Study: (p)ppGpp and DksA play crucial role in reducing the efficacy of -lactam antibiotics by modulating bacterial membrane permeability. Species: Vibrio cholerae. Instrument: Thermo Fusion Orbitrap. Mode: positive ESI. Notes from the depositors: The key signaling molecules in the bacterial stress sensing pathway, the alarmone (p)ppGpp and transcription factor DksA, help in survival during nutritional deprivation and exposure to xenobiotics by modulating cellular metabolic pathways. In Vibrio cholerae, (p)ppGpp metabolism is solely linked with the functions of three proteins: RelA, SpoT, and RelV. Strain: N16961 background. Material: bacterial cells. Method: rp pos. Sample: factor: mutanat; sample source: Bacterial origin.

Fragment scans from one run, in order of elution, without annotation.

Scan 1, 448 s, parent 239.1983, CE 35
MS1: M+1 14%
  103.1336[8%]
  129.8932[10%]
  239.1993[100%]

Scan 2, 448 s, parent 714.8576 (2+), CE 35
  70.0653[3%]
  72.0812[32%]
  84.0447[4%]
  87.0555[3%]
  88.0396[3%]
  102.0553[3%]
  129.1026[3%]
  143.1180[4%]
  157.0975[4%]
  169.0973[5%]
  173.5361[4%]
  257.1613[5%]
  272.1239[3%]
  274.1885[13%]
  341.1460[3%]
  345.2249[6%]
  369.1410[3%]
  387.2721[4%]
  444.2943[33%]
  445.2975[5%]
  515.2109[3%]
  543.3638[4%]
  656.3209[4%]
  657.4058[6%]
  705.8500[4%]
  706.3505[5%]
  714.8597[100%]
  785.4660[4%]

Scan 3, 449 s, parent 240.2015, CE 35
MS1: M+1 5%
  50.3275[36%]
  53.3593[25%]
  55.7029[24%]
  59.0456[27%]
  72.6282[25%]
  85.1306[31%]
  99.3511[26%]
  108.3439[23%]
  123.4138[27%]
  172.8133[24%]
  173.5469[100%]
  240.2030[53%]

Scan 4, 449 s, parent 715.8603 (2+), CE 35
  64.0141[9%]
  67.6719[8%]
  72.0812[58%]
  72.3266[7%]
  77.1789[8%]
  105.0445[7%]
  117.0165[7%]
  135.8465[9%]
  184.9723[8%]
  260.8967[8%]
  274.1882[14%]
  278.8991[9%]
  444.2939[31%]
  445.2985[15%]
  579.3546[9%]
  706.8531[18%]
  707.3479[15%]
  715.8615[100%]
  742.4435[9%]
  781.7106[9%]
  906.1888[9%]
  943.1788[10%]

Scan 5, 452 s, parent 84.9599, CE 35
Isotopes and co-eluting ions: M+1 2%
  52.3914[94%]
  54.1030[91%]
  54.4976[87%]
  67.2889[93%]
  80.6245[100%]

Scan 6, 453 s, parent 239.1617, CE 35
  94.0490[34%]
  239.1627[100%]

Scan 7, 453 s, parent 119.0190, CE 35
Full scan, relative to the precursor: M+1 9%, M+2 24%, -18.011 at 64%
  50.7748[78%]
  52.3562[100%]
  56.7331[80%]
  58.6117[91%]
  58.8748[87%]
  61.9997[83%]
  73.5686[89%]
  96.7959[78%]

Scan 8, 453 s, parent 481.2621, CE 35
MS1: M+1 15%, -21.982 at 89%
  70.0654[10%]
  86.0967[12%]
  139.0616[10%]
  149.9729[12%]
  149.9893[11%]
  149.9979[13%]
  150.0061[8%]
  150.8195[9%]
  163.8300[9%]
  165.1917[11%]
  281.6870[8%]
  333.3980[10%]
  340.6740[8%]
  481.2645[100%]

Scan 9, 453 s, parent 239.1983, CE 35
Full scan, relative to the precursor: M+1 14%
  53.9739[9%]
  107.0500[8%]
  121.0416[8%]
  138.1693[8%]
  239.1991[100%]

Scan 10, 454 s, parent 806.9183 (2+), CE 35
  56.7056[8%]
  61.7121[8%]
  64.5902[8%]
  72.0810[33%]
  73.1704[8%]
  78.7379[8%]
  86.0969[55%]
  90.7164[8%]
  93.7080[8%]
  113.6399[8%]
  117.8414[9%]
  121.3773[8%]
  148.9832[8%]
  159.5333[9%]
  162.5668[8%]
  168.5969[8%]
  185.1658[44%]
  213.1612[10%]
  229.1048[8%]
  244.0721[8%]
  317.1212[9%]
  345.2267[22%]
  429.9536[9%]
  515.3315[44%]
  712.8596[9%]
  806.9212[100%]
  835.3191[10%]
  935.4643[10%]

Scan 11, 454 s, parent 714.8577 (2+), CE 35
  50.1679[12%]
  50.5607[14%]
  50.9346[12%]
  51.3160[12%]
  53.2223[11%]
  54.4757[12%]
  58.9821[11%]
  61.1262[11%]
  61.5999[11%]
  63.2322[11%]
  69.0277[11%]
  72.0810[40%]
  81.1607[13%]
  82.9450[11%]
  95.4190[12%]
  95.6104[13%]
  104.4313[11%]
  116.5356[11%]
  125.8418[11%]
  182.6969[12%]
  274.1880[16%]
  383.3243[12%]
  444.2956[28%]
  580.5753[15%]
  682.4390[18%]
  702.0733[15%]
  714.8605[100%]
  831.3586[15%]

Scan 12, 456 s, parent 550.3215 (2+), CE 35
  62.1601[7%]
  64.8590[7%]
  72.0812[63%]
  86.0969[66%]
  97.3793[6%]
  129.1024[7%]
  147.1129[10%]
  185.1655[100%]
  192.5359[7%]
  213.1607[90%]
  214.1649[7%]
  246.1832[8%]
  301.1165[7%]
  312.2296[15%]
  345.6904[6%]
  357.2169[6%]
  444.2477[15%]
  550.3242[20%]
  560.3071[14%]
  563.4631[7%]
  626.4044[6%]
  675.3334[19%]
  746.4897[7%]
  762.1603[7%]
  788.4169[14%]
  796.4846[6%]
  887.4875[17%]
  1074.8618[7%]

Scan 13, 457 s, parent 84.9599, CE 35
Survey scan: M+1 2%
  50.3041[95%]
  51.6501[78%]
  56.7129[81%]
  63.6288[94%]
  64.3351[100%]
  66.0654[85%]
  73.7187[79%]
  78.2761[95%]

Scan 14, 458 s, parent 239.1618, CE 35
  63.0732[29%]
  93.0038[40%]
  115.9981[30%]
  139.1262[29%]
  158.0263[28%]
  225.0608[39%]
  239.1623[100%]

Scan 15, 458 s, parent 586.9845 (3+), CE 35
  70.0654[17%]
  74.0603[10%]
  84.0813[11%]
  86.0969[100%]
  116.0711[20%]
  129.1025[16%]
  142.1230[13%]
  173.5340[13%]
  187.1447[26%]
  203.1030[12%]
  215.1400[31%]
  226.1563[13%]
  231.0986[15%]
  302.1349[11%]
  509.2714[13%]
  509.6024[10%]
  515.2752[9%]
  537.2870[9%]
  574.6435[22%]
  574.9803[31%]
  575.3134[18%]
  586.9902[10%]
  655.3799[12%]
  772.4076[31%]
  772.9113[28%]
  822.9333[13%]
  823.4330[15%]
  1215.4850[9%]

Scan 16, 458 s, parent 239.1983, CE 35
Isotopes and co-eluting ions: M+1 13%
  161.9199[8%]
  239.1990[100%]

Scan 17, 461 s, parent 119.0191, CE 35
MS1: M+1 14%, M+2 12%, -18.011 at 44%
  51.9955[78%]
  52.3888[66%]
  52.4671[73%]
  59.4661[100%]
  61.7393[85%]
  72.3855[88%]
  92.7980[74%]

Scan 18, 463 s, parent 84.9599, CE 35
  58.4728[97%]
  59.1668[100%]

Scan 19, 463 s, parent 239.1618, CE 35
  77.0853[22%]
  127.8340[23%]
  227.8067[26%]
  239.1626[100%]

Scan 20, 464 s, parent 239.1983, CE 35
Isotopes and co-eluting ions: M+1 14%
  214.9279[8%]
  239.1990[100%]

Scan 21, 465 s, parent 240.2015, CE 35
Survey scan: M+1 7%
  52.7918[59%]
  58.2013[58%]
  70.4600[53%]
  121.3514[64%]
  131.4991[60%]
  185.7060[59%]
  237.5420[65%]
  240.2025[100%]

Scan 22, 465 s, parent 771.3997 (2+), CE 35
  72.0810[28%]
  86.0969[39%]
  89.2254[6%]
  108.8067[6%]
  111.8840[6%]
  126.8571[6%]
  148.7434[6%]
  162.1855[7%]
  166.0699[6%]
  185.1657[42%]
  198.5212[8%]
  213.1602[10%]
  213.3875[8%]
  227.7905[7%]
  274.1890[15%]
  276.2060[6%]
  295.3886[7%]
  314.3495[7%]
  367.0038[6%]
  444.2954[35%]
  496.2021[8%]
  618.5192[7%]
  631.9988[7%]
  655.3307[6%]
  712.8638[9%]
  771.4024[100%]
  1082.9801[8%]
  1398.3478[7%]

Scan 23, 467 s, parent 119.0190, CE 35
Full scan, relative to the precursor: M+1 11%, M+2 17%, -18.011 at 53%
  60.1023[77%]
  69.0701[100%]
  69.7515[81%]
  82.2793[76%]
  87.0809[98%]
  97.0024[93%]
  98.6283[70%]
  99.4834[67%]
  103.4310[75%]
  112.5578[87%]

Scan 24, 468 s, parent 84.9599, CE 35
  56.9650[100%]

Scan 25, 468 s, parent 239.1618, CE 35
  59.0873[20%]
  63.9611[23%]
  65.0206[26%]
  100.0954[22%]
  239.1625[100%]

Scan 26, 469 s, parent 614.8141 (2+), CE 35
  54.4526[14%]
  56.2645[13%]
  64.3766[13%]
  70.3291[15%]
  72.0812[23%]
  76.7774[14%]
  77.2281[13%]
  86.0966[16%]
  93.2921[13%]
  120.0814[100%]
  129.1029[18%]
  136.2161[14%]
  149.9770[19%]
  149.9934[22%]
  150.0013[17%]
  156.3098[14%]
  173.5459[43%]
  186.1241[15%]
  219.1498[61%]
  247.1448[24%]
  284.2745[14%]
  284.5787[15%]
  342.9768[14%]
  520.8666[16%]
  528.6747[17%]
  614.8193[23%]
  654.9265[15%]
  1192.4303[15%]

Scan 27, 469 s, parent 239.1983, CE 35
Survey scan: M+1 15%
  87.1137[8%]
  125.8975[8%]
  183.1683[7%]
  197.2336[9%]
  239.1992[100%]

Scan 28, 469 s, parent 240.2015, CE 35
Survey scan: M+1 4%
  62.0185[55%]
  150.9139[54%]
  183.1403[60%]
  240.2018[100%]

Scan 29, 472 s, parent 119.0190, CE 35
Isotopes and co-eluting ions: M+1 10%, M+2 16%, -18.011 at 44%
  56.6745[86%]
  63.8085[78%]
  69.0703[100%]
  79.3245[94%]
  99.2507[76%]

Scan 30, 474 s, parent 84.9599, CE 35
  52.1362[100%]
  55.7594[95%]
  57.3251[95%]
  59.0807[97%]
  60.7517[77%]

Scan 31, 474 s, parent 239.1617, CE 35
  53.2302[23%]
  53.3309[25%]
  67.2478[26%]
  73.6356[22%]
  73.6382[25%]
  73.7075[23%]
  101.4897[27%]
  157.6804[30%]
  160.2258[25%]
  226.7105[32%]
  239.1626[100%]

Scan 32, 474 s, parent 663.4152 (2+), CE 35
  72.0811[6%]
  84.0811[12%]
  86.0969[52%]
  95.3618[3%]
  113.2425[4%]
  120.0814[5%]
  129.1028[8%]
  130.1071[5%]
  199.1809[21%]
  229.2187[4%]
  246.2048[4%]
  247.8097[4%]
  258.1095[8%]
  265.7087[4%]
  301.1880[7%]
  371.1943[5%]
  383.2623[4%]
  413.2430[4%]
  496.0097[4%]
  514.3113[4%]
  515.3190[5%]
  537.9716[4%]
  614.3847[5%]
  663.4183[100%]
  742.4835[4%]
  1007.4136[4%]
  1064.1201[3%]
  1067.0303[4%]

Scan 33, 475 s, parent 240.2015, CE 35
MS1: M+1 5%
  74.0766[65%]
  117.9849[56%]
  120.9173[53%]
  204.1159[56%]
  240.2022[100%]

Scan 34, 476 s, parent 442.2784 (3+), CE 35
  56.1018[5%]
  70.0654[10%]
  72.0810[9%]
  84.0811[16%]
  86.0969[100%]
  87.1001[6%]
  127.0874[5%]
  129.1027[15%]
  157.1340[7%]
  159.0773[6%]
  199.1812[21%]
  227.1761[6%]
  301.1876[7%]
  344.5189[5%]
  439.8711[4%]
  456.7995[6%]
  457.3023[5%]
  514.8137[5%]
  549.8324[31%]
  550.3330[40%]
  550.8328[7%]
  606.3742[27%]
  606.8748[31%]
  607.3762[9%]
  614.3937[5%]
  617.1948[6%]
  742.4880[7%]
  1310.6781[5%]

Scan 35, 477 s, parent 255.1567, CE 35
  53.9173[5%]
  55.0546[12%]
  57.0702[11%]
  58.9919[5%]
  69.0702[13%]
  71.0859[6%]
  81.0703[6%]
  81.8755[5%]
  83.0860[8%]
  95.0859[10%]
  121.1014[7%]
  219.2115[6%]
  232.1864[5%]
  239.7383[5%]
  247.7578[5%]
  255.1577[100%]

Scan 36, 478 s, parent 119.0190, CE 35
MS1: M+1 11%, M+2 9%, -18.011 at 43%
  53.3532[78%]
  56.7634[67%]
  61.1369[77%]
  69.0702[100%]
  91.0545[80%]
  114.3491[76%]

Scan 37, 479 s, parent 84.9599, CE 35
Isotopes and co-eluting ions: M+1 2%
  61.6718[100%]

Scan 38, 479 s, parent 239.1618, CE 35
  71.9359[22%]
  214.1083[20%]
  239.1629[100%]

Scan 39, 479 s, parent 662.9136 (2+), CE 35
  53.6863[5%]
  56.7640[6%]
  65.6036[5%]
  69.0936[6%]
  75.7406[6%]
  84.0812[9%]
  85.7746[6%]
  86.0969[35%]
  88.4776[6%]
  92.4797[5%]
  96.3214[5%]
  125.7044[5%]
  129.1027[7%]
  130.1468[6%]
  152.2135[5%]
  156.4865[6%]
  174.2634[5%]
  199.1813[12%]
  241.2354[6%]
  301.1890[6%]
  354.2014[6%]
  360.0511[6%]
  381.3196[8%]
  525.5483[5%]
  628.5591[6%]
  662.9170[100%]
  971.7045[6%]
  1091.8079[5%]

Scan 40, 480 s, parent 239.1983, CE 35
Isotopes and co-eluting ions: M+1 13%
  60.0664[8%]
  239.1991[100%]

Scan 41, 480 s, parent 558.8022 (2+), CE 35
  69.0702[5%]
  70.0655[11%]
  84.0446[3%]
  84.0812[4%]
  86.0969[100%]
  102.0553[6%]
  104.0531[6%]
  129.1026[6%]
  143.1180[6%]
  147.1131[8%]
  171.1134[8%]
  185.0931[4%]
  189.0698[3%]
  197.1296[3%]
  215.1398[38%]
  243.1349[49%]
  248.1616[8%]
  258.1450[4%]
  345.2148[35%]
  346.2187[5%]
  431.1979[7%]
  437.7408[7%]
  460.2426[9%]
  558.8052[14%]
  573.3272[12%]
  617.2249[3%]
  743.4321[11%]
  874.4733[14%]

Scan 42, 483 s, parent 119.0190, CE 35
  53.9982[88%]
  56.7989[88%]
  73.6867[88%]
  79.4502[92%]
  84.0043[85%]
  108.2018[100%]
  108.4394[93%]
  109.1658[85%]
  110.8430[88%]

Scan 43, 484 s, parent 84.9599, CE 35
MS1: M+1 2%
  55.5299[95%]
  60.7201[100%]
  61.7791[87%]

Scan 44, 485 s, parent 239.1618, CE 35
  55.0208[22%]
  176.9512[26%]
  177.9124[24%]
  239.1624[100%]

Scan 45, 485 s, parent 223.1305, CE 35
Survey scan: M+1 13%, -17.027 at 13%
  149.0237[100%]
  153.9141[26%]
  191.1051[58%]
  209.0117[66%]
  223.1312[49%]

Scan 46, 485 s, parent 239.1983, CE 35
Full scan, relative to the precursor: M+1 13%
  55.0384[8%]
  57.0703[9%]
  239.1990[100%]

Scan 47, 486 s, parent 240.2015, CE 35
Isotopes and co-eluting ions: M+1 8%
  138.8870[46%]
  139.9255[52%]
  159.1140[54%]
  173.7964[53%]
  240.2022[100%]

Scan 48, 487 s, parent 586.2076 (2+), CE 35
  50.4363[16%]
  50.4448[19%]
  54.1510[16%]
  54.9541[17%]
  56.0499[16%]
  59.7635[17%]
  65.9344[16%]
  70.0655[27%]
  72.5950[16%]
  81.6579[18%]
  104.0535[100%]
  106.3143[17%]
  114.3539[15%]
  121.4473[17%]
  133.0323[28%]
  149.9828[22%]
  150.0588[80%]
  159.9554[16%]
  173.5366[42%]
  201.6879[18%]
  213.0870[22%]
  252.7708[17%]
  304.8856[16%]
  358.3239[16%]
  625.7301[19%]
  754.4960[16%]
  852.3032[16%]
  1070.0961[21%]

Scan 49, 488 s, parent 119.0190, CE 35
  50.4019[69%]
  53.0843[78%]
  54.6361[67%]
  55.4119[65%]
  69.0702[100%]
  74.1123[72%]
  89.1292[71%]

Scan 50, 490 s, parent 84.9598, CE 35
  56.7760[97%]
  56.7815[100%]
  61.3549[85%]
  64.3513[89%]
  66.1887[85%]

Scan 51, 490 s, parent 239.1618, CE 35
  52.0166[19%]
  69.0702[25%]
  81.9091[22%]
  97.9043[21%]
  239.1625[100%]
